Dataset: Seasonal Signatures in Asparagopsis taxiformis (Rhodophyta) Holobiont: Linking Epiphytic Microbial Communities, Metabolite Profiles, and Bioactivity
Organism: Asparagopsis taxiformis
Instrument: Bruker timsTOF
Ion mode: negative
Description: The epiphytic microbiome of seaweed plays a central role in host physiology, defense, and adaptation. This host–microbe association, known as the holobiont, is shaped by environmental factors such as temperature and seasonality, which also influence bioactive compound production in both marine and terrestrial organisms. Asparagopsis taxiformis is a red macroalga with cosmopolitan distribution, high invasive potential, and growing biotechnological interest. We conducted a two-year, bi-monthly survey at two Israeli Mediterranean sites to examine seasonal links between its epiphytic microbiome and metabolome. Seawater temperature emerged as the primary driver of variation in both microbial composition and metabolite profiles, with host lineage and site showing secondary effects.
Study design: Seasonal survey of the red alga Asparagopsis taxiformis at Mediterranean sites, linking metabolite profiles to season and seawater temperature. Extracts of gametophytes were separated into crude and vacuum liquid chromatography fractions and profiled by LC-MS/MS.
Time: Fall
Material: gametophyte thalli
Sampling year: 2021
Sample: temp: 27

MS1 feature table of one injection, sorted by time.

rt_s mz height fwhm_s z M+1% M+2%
525 334.312 3.6e3 6 - - -
525 489.268 1.4e3 10 - - -
526 356.281 3.8e3 6 - - -
526 497.340 1.8e3 84 - - -
528 481.332 3.3e3 6 - - -
528 683.095 3.2e3 6 - - -
528 522.382 2.5e3 13 - - -
528 271.228 1.9e3 58 - - -
528 468.234 1.9e3 53 - - -
528 368.317 1.8e3 6 - - -
530 672.293 4.0e3 26 - - -
530 350.306 3.8e3 16 - - -
531 386.291 2.0e3 6 - - -
531 413.290 1.7e3 6 - - -
531 154.947 1.6e3 51 - - -
533 680.317 2.8e3 48 - - -
533 683.050 1.9e3 7 - - -
536 411.257 3.5e3 103 - - -
536 439.172 3.2e3 6 - - -
536 353.216 2.2e3 8 - - -
537 313.192 3.9e3 8 - - -
537 295.226 3.3e3 8 - - -
537 378.309 2.9e3 6 - - -
537 621.404 2.9e3 8 - - -
537 897.812 2.1e3 8 - - -
537 495.317 1.7e3 17 - - -
537 688.315 1.3e3 21 - - -
539 176.949 1.8e3 113 - - -
539 161.100 1.3e3 27 - - -
541 683.390 2.7e3 15 - - -
541 495.369 1.8e3 10 - - -
541 521.219 1.7e3 41 - - -
541 605.185 1.3e3 39 - - -
542 226.835 2.1e3 103 - - -
542 230.831 1.6e3 35 - - -
544 411.169 3.1e3 28 - - -
544 172.958 1.7e3 55 - - -
546 425.185 2.1e3 40 - - -
546 523.216 1.8e3 37 - - -
546 127.002 1.6e3 79 - - -
547 339.236 2.1e3 30 - - -
547 691.285 1.2e3 22 - - -
549 755.639 3.4e3 7 - - -
549 689.522 2.4e3 7 - - -
549 587.453 2.2e3 7 - - -
549 527.207 1.4e3 77 - - -
549 549.201 1.4e3 41 - - -
551 573.229 2.5e3 9 - - -
551 296.268 2.1e3 16 - - -
551 679.274 1.3e3 7 - - -
553 410.266 3.2e3 70 - - -
553 559.214 2.7e3 9 - - -
553 535.178 1.1e3 23 - - -
555 603.188 1.9e3 53 - - -
555 314.894 1.8e3 26 - - -
555 316.890 1.5e3 33 - - -
557 499.364 2.9e3 8 - - -
557 460.346 2.5e3 8 - - -
557 491.230 1.4e3 24 - - -
559 743.641 1.4e3 13 - - -
560 439.416 1.6e3 9 - - -
560 457.258 1.5e3 60 - - -
562 713.438 3.2e3 11 - - -
562 525.211 2.4e3 114 - - -
564 186.926 3.9e3 9 - - -
564 299.027 3.3e3 13 - - -
566 196.843 2.8e3 9 - - -
566 715.417 2.6e3 11 - - -
568 555.391 2.3e3 11 - - -
568 488.257 1.9e3 9 - - -
570 652.287 2.5e3 11 - - -
570 435.260 1.2e3 11 - - -
572 715.457 3.3e3 11 1 53 -
574 720.294 3.5e3 11 - - -
574 471.272 2.3e3 41 - - -
574 328.286 2.0e3 8 - - -
574 294.179 1.4e3 42 - - -
576 236.105 1.2e3 9 - - -
581 669.620 3.2e3 13 - - -
581 625.559 3.1e3 13 - - -
581 653.428 3.0e3 23 - - -
581 653.536 2.8e3 75 1 50 -
581 695.391 1.4e3 9 - - -
583 666.302 2.6e3 28 - - -
583 563.248 2.1e3 60 - - -
583 565.246 1.2e3 23 - - -
585 282.280 2.5e3 30 - - -
585 536.294 2.1e3 11 - - -
585 345.015 1.8e3 15 - - -
587 680.318 4.1e3 19 1 36 -
587 391.021 4.0e3 17 - - -
587 332.296 3.9e3 21 - - -
587 305.003 2.1e3 17 - - -
587 421.281 2.1e3 134 - - -
589 612.270 4.1e3 9 - - -
589 648.248 2.4e3 9 - - -
589 448.240 2.1e3 61 - - -
589 525.369 2.0e3 11 - - -
589 468.250 1.9e3 8 - - -
591 228.833 3.7e3 169 - - -
591 481.302 3.0e3 129 - - -
591 435.297 2.4e3 86 - - -
591 555.462 2.1e3 7 - - -
591 423.421 1.5e3 53 - - -
591 654.539 1.4e3 36 - - -
593 230.831 1.6e3 70 - - -
593 517.263 1.6e3 32 - - -
596 516.369 3.3e3 11 - - -
596 442.265 3.1e3 58 - - -
596 637.426 2.6e3 28 - - -
596 476.338 2.2e3 9 - - -
596 495.317 1.2e3 43 - - -
598 647.455 4.0e3 32 1 42 -
600 505.389 3.2e3 9 - - -
602 406.288 3.5e3 73 - - -
602 445.369 2.4e3 7 - - -
602 239.061 2.4e3 21 - - -
604 453.395 4.0e3 19 - - -
604 523.392 3.9e3 85 - - -
604 383.317 1.8e3 19 - - -
604 639.520 1.5e3 64 - - -
606 818.307 2.5e3 36 - - -
606 833.326 2.0e3 32 - - -
607 165.041 2.2e3 11 - - -
607 282.280 1.6e3 13 - - -
607 815.544 1.5e3 11 - - -
607 357.246 1.5e3 64 - - -
607 825.572 1.4e3 7 - - -
609 839.587 2.5e3 19 - - -
609 734.309 2.4e3 9 - - -
611 685.405 3.5e3 15 1 39 -
611 689.508 1.4e3 13 - - -
613 378.296 1.4e3 47 - - -
615 471.223 1.1e3 15 - - -
617 366.268 1.8e3 70 - - -
617 275.054 1.7e3 66 - - -
617 359.262 1.2e3 40 - - -
619 405.037 2.2e3 17 - - -
619 391.021 1.9e3 21 - - -
619 556.304 1.7e3 11 - - -
621 367.262 2.9e3 68 - - -
621 755.564 2.8e3 15 - - -
623 599.368 2.6e3 25 - - -
624 601.355 2.2e3 78 - - -
626 363.185 2.7e3 100 - - -
626 526.312 1.7e3 43 - - -
626 915.598 1.4e3 8 - - -
626 347.299 1.4e3 19 - - -
626 688.378 1.3e3 17 - - -
626 689.390 1.2e3 13 - - -
628 585.528 1.5e3 28 - - -
628 591.462 1.2e3 13 - - -
628 758.431 1.2e3 9 - - -
630 297.047 3.4e3 9 - - -
630 743.412 3.1e3 13 1 42 -
630 665.379 2.9e3 8 - - -
630 609.392 1.6e3 8 - - -
630 745.422 1.4e3 19 - - -
632 392.312 3.9e3 85 - - -
632 479.374 3.5e3 9 - - -
632 645.513 2.6e3 65 - - -
632 460.343 2.6e3 24 - - -
632 761.422 2.5e3 8 - - -
632 469.228 2.0e3 43 - - -
632 461.349 1.9e3 32 - - -
632 787.558 1.7e3 23 - - -
632 171.103 1.7e3 28 - - -
632 323.296 1.7e3 11 - - -
632 297.243 1.6e3 34 - - -
632 801.571 1.4e3 13 - - -
632 689.496 1.3e3 17 - - -
632 688.911 1.2e3 13 - - -
634 239.061 1.7e3 15 - - -
634 410.265 1.6e3 34 - - -
634 703.417 1.3e3 19 - - -
634 689.348 1.2e3 23 - - -
636 615.367 2.9e3 17 - - -
636 725.402 2.8e3 17 - - -
636 715.417 2.5e3 47 - - -
636 609.594 2.1e3 66 - - -
636 129.056 1.4e3 21 - - -
636 294.180 1.3e3 40 - - -
636 419.302 1.3e3 15 - - -
636 688.242 1.2e3 9 - - -
638 403.325 3.8e3 104 - - -
638 282.281 3.1e3 13 - - -
638 695.473 3.0e3 28 - - -
638 344.280 2.6e3 11 - - -
638 328.286 2.4e3 8 - - -
638 736.288 2.4e3 11 - - -
638 691.286 2.1e3 106 - - -
638 726.261 1.9e3 8 - - -
638 523.338 1.9e3 73 - - -
638 487.365 1.9e3 47 - - -
638 688.457 1.3e3 9 - - -
638 607.374 1.2e3 13 - - -
640 746.345 3.6e3 26 - - -
640 734.308 3.4e3 26 - - -
640 759.442 2.9e3 34 - - -
640 525.337 2.4e3 8 - - -
640 365.284 2.4e3 21 - - -
640 553.311 2.3e3 99 - - -
640 688.425 1.8e3 51 - - -
640 751.537 1.7e3 34 - - -
640 582.400 1.5e3 9 - - -
640 339.200 1.4e3 8 - - -
640 688.356 1.3e3 25 - - -
641 585.359 4.2e3 89 - - -
641 695.428 4.2e3 9 - - -
641 876.485 3.6e3 23 - - -
641 671.424 2.9e3 23 - - -
641 804.498 2.3e3 32 - - -
641 549.422 2.2e3 87 - - -
641 665.488 1.9e3 83 - - -
641 537.351 1.5e3 40 - - -
641 736.436 1.3e3 11 - - -
643 732.296 2.9e3 9 - - -
643 735.526 2.8e3 74 - - -
643 689.402 2.8e3 9 - - -
643 864.518 2.7e3 42 - - -
643 732.330 2.6e3 21 - - -
643 687.423 2.5e3 41 - - -
643 486.273 2.4e3 63 - - -
643 569.282 2.3e3 63 - - -
643 511.260 1.9e3 124 - - -
643 199.170 1.7e3 80 - - -
643 226.834 1.7e3 23 - - -
643 103.004 1.6e3 26 - - -
643 196.902 1.5e3 19 - - -
645 773.457 4.1e3 15 - - -
645 757.427 3.5e3 41 1 47 -
645 647.306 3.0e3 70 - - -
645 718.575 2.9e3 26 - - -
645 769.546 2.7e3 19 - - -
645 534.303 2.2e3 11 - - -
645 753.547 1.9e3 50 - - -
645 733.434 1.9e3 87 - - -
645 325.184 1.7e3 54 - - -
645 609.437 1.6e3 17 - - -
645 174.077 1.6e3 13 - - -
645 702.444 1.5e3 7 - - -
645 728.639 1.3e3 30 - - -
647 840.477 4.1e3 38 1 52 53
647 571.326 3.7e3 66 1 43 -
647 771.443 3.3e3 28 - - -
647 661.579 2.6e3 37 1 62 -
647 755.421 2.3e3 28 - - -
647 545.209 1.8e3 17 - - -
647 236.106 1.4e3 26 - - -
649 548.424 4.1e3 102 - - -
649 719.613 3.3e3 19 - - -
649 779.515 3.0e3 19 1 71 -
649 659.292 2.9e3 23 - - -
649 717.432 2.8e3 28 1 45 -
649 514.360 2.6e3 71 - - -
649 682.634 2.5e3 49 - - -
649 1175.775 2.1e3 32 1 77 -
649 253.093 2.0e3 55 - - -
649 669.605 2.0e3 50 - - -
649 320.998 1.8e3 9 - - -
649 562.440 1.8e3 59 - - -
649 657.334 1.8e3 45 - - -
649 787.437 1.7e3 19 - - -
649 719.446 1.7e3 13 - - -
649 789.451 1.7e3 13 - - -
649 720.605 1.6e3 15 - - -
649 719.811 1.5e3 7 - - -
649 719.682 1.5e3 11 - - -
651 739.416 3.1e3 19 - - -
651 737.469 2.9e3 47 1 67 -
651 611.452 2.6e3 17 - - -
651 701.434 2.5e3 28 - - -
651 555.309 2.3e3 106 - - -
651 765.555 2.1e3 32 - - -
651 756.530 2.0e3 43 - - -
651 605.445 2.0e3 62 - - -
651 539.391 2.0e3 58 - - -
651 749.542 1.9e3 42 - - -
651 145.033 1.9e3 65 - - -
651 737.562 1.8e3 42 - - -
651 621.481 1.8e3 82 - - -
651 433.263 1.8e3 82 - - -
651 194.906 1.7e3 37 - - -
651 671.296 1.6e3 26 - - -
651 702.305 1.6e3 39 - - -
651 736.528 1.5e3 53 - - -
651 702.988 1.4e3 17 - - -
651 839.589 1.3e3 9 - - -
653 724.499 4.0e3 56 1 58 -
653 793.346 3.4e3 13 - - -
653 357.319 3.1e3 58 - - -
653 757.464 3.1e3 9 - - -
653 365.218 3.0e3 82 - - -
653 772.377 2.9e3 8 - - -
653 170.845 2.8e3 68 - - -
653 692.579 2.5e3 97 - - -
653 657.457 2.2e3 43 - - -
653 760.620 1.9e3 75 - - -
653 629.369 1.6e3 53 - - -
653 681.488 1.5e3 22 - - -
653 607.373 1.5e3 18 - - -
655 299.045 3.8e3 101 - - -
655 418.343 2.9e3 82 - - -
655 680.619 2.4e3 52 1 62 -
655 757.525 2.0e3 48 - - -
655 773.633 2.0e3 48 - - -
655 586.362 1.9e3 77 - - -
655 659.379 1.6e3 60 - - -
655 339.236 1.6e3 112 - - -
655 671.349 1.6e3 36 - - -
655 313.114 1.5e3 56 - - -
657 755.528 3.1e3 51 - - -
657 761.573 2.8e3 66 1 64 64
657 328.285 2.7e3 11 - - -
657 443.141 2.5e3 86 - - -
657 779.573 1.9e3 38 1 67 -
657 527.447 1.7e3 25 - - -
657 124.925 1.6e3 27 - - -
657 591.429 1.6e3 49 - - -
657 482.384 1.4e3 8 - - -
657 689.132 1.4e3 29 - - -
657 661.472 1.3e3 8 - - -
657 688.885 1.3e3 22 - - -
658 536.353 3.8e3 63 - - -
658 791.348 3.6e3 13 - - -
658 709.489 3.4e3 31 - - -
658 101.934 2.7e3 65 - - -
658 425.185 2.6e3 67 - - -
658 311.117 2.5e3 69 - - -
658 174.841 2.4e3 88 - - -
658 477.387 2.1e3 88 - - -
658 689.187 2.1e3 26 - - -
658 144.965 1.8e3 191 - - -
658 691.520 1.7e3 51 - - -
658 126.922 1.6e3 32 - - -
658 646.516 1.6e3 24 - - -
658 163.043 1.5e3 17 - - -
658 294.180 1.5e3 28 - - -
658 689.232 1.4e3 20 - - -
658 799.647 1.3e3 18 - - -
660 525.310 3.7e3 112 1 50 -
660 845.636 3.6e3 43 1 64 40
660 510.263 3.5e3 120 - - -
660 664.489 3.4e3 99 - - -
660 723.454 3.4e3 91 1 69 -
660 611.383 3.2e3 63 - - -
660 717.574 3.0e3 54 - - -
660 237.099 2.8e3 73 - - -
660 531.372 2.4e3 95 - - -
660 226.834 1.7e3 31 - - -
660 947.774 1.7e3 12 - - -
660 410.265 1.6e3 24 - - -
660 688.190 1.4e3 22 - - -
662 679.395 3.7e3 18 1 52 -
662 187.877 3.5e3 45 - - -
662 115.921 3.1e3 39 - - -
662 383.174 2.6e3 103 - - -
662 540.329 1.9e3 59 - - -
662 779.580 1.8e3 16 1 70 -
662 821.545 1.7e3 25 - - -
662 689.070 1.5e3 19 - - -
662 689.024 1.3e3 14 - - -
662 615.366 1.3e3 12 - - -
662 688.984 1.3e3 24 - - -
662 282.252 1.2e3 21 - - -
664 721.546 2.0e3 66 - - -
664 230.831 1.6e3 26 - - -
664 311.169 1.5e3 13 - - -
664 653.359 1.4e3 17 - - -
666 487.269 3.1e3 68 - - -
666 127.001 2.3e3 69 - - -
666 131.945 2.1e3 42 - - -
666 710.493 1.7e3 18 - - -
666 688.262 1.4e3 28 - - -
666 174.954 1.2e3 8 - - -
668 141.017 3.9e3 56 - - -
668 367.162 3.2e3 108 - - -
668 759.617 2.7e3 75 - - -
668 759.509 2.3e3 28 - - -
668 469.229 1.9e3 29 - - -
668 357.247 1.5e3 31 - - -
668 623.610 1.2e3 18 - - -
668 352.205 1.2e3 11 - - -
669 769.484 3.8e3 125 1 54 -
669 659.430 2.8e3 8 - - -
669 339.200 1.4e3 22 - - -
669 688.923 1.4e3 16 - - -
669 687.471 1.4e3 14 - - -
671 688.455 1.3e3 17 - - -
671 913.493 1.3e3 9 - - -
671 688.758 1.3e3 11 3 98 -
671 689.161 1.2e3 17 - - -
671 688.948 1.2e3 12 - - -
673 959.495 3.9e3 16 1 52 -
673 332.288 2.7e3 64 - - -
674 292.893 2.1e3 19 - - -
674 688.218 1.5e3 25 - - -
674 708.251 1.4e3 6 - - -
674 687.208 1.3e3 6 - - -
675 496.281 3.9e3 9 - - -
